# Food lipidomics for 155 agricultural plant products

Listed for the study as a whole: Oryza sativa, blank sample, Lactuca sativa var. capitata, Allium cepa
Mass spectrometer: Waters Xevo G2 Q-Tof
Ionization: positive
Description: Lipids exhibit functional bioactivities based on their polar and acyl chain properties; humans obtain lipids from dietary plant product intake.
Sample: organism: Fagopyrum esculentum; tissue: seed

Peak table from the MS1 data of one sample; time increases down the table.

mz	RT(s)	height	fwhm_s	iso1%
964.920	702	7.5e2	3	-
413.274	702	5.8e2	2	-
183.103	702	9.9e2	6	-
283.160	702	9.0e2	1	-
139.053	702	6.9e2	2	-
255.161	702	6.7e2	6	-
129.106	702	1.3e3	1	-
393.284	702	8.0e2	3	-
167.106	702	6.8e2	6	-
225.113	702	6.5e2	2	-
171.150	703	1.0e3	7	-
267.152	703	9.8e2	3	-
399.347	703	1.5e3	27	-
193.144	703	1.3e3	12	-
876.793	703	1.0e3	1	-
293.187	703	7.6e2	2	-
123.083	703	7.4e2	2	-
420.320	703	1.6e3	3	-
371.316	703	1.1e3	11	-
151.096	703	8.0e2	3	-
1017.988	703	5.9e2	2	-
188.956	703	1.5e3	4	-
413.264	704	6.8e2	6	-
115.074	704	6.0e2	2	-
171.131	704	6.5e2	2	-
450.355	704	8.6e2	3	-
874.779	704	8.1e2	3	-
182.190	704	6.1e2	5	-
422.286	704	6.0e2	3	-
444.403	705	9.2e2	6	-
102.090	705	7.4e2	4	-
1028.974	705	6.8e2	2	-
117.092	705	7.4e2	2	-
211.135	705	9.4e2	9	-
338.341	705	7.9e2	3	-
169.088	706	1.2e3	3	-
167.108	706	6.6e2	3	-
151.098	707	1.0e3	4	-
900.785	707	6.0e2	2	-
227.130	707	1.2e3	4	-
171.148	707	1.1e3	9	-
195.121	707	9.1e2	3	-
995.900	707	7.8e2	9	59
253.138	707	7.3e2	5	-
246.170	707	6.5e2	4	-
171.107	708	7.7e2	2	-
207.162	708	7.3e2	4	-
1031.961	708	9.8e2	3	-
338.345	708	7.4e2	2	-
1031.980	708	9.7e2	5	-
205.088	708	8.7e2	6	-
225.109	709	7.7e2	2	-
478.363	709	5.8e2	1	-
167.037	709	6.7e2	2	-
183.102	709	7.6e2	3	-
1032.974	709	7.3e2	6	-
477.368	709	6.6e2	4	-
207.157	709	6.0e2	2	-
280.165	710	7.2e2	1	-
309.233	710	7.3e2	6	-
1042.968	710	7.0e2	2	-
217.109	710	6.5e2	3	-
156.114	710	6.4e2	2	-
188.959	710	1.6e3	11	-
129.099	710	1.0e3	2	-
190.962	710	1.1e3	3	-
157.084	710	6.1e2	2	-
1022.912	711	6.2e2	2	-
1058.983	711	1.1e3	7	-
1057.986	711	9.1e2	4	-
139.047	711	1.2e3	2	-
195.124	711	8.9e2	6	-
1037.894	711	7.2e2	3	-
1019.970	711	6.8e2	7	-
237.174	711	6.4e2	1	-
229.143	711	6.4e2	6	-
193.140	711	1.4e3	3	-
477.365	711	6.3e2	2	-
1059.003	712	8.8e2	3	87
896.770	712	7.4e2	2	-
167.107	712	6.3e2	7	-
428.383	712	6.1e2	5	-
183.103	712	6.4e2	3	-
384.351	712	5.9e2	2	-
449.338	712	1.0e3	3	-
338.340	712	6.2e2	2	-
420.320	712	1.9e3	10	-
449.352	712	7.0e2	2	-
245.147	712	5.9e2	1	-
205.090	713	6.7e2	2	-
139.051	713	7.9e2	3	-
130.126	713	7.9e2	1	-
117.091	713	6.1e2	4	-
149.933	714	1.7e3	3	-
169.086	714	1.2e3	10	21
1021.916	714	8.4e2	5	-
1057.981	714	6.9e2	3	-
213.115	714	6.3e2	1	-
371.321	714	1.2e3	2	-
237.175	714	5.9e2	7	-
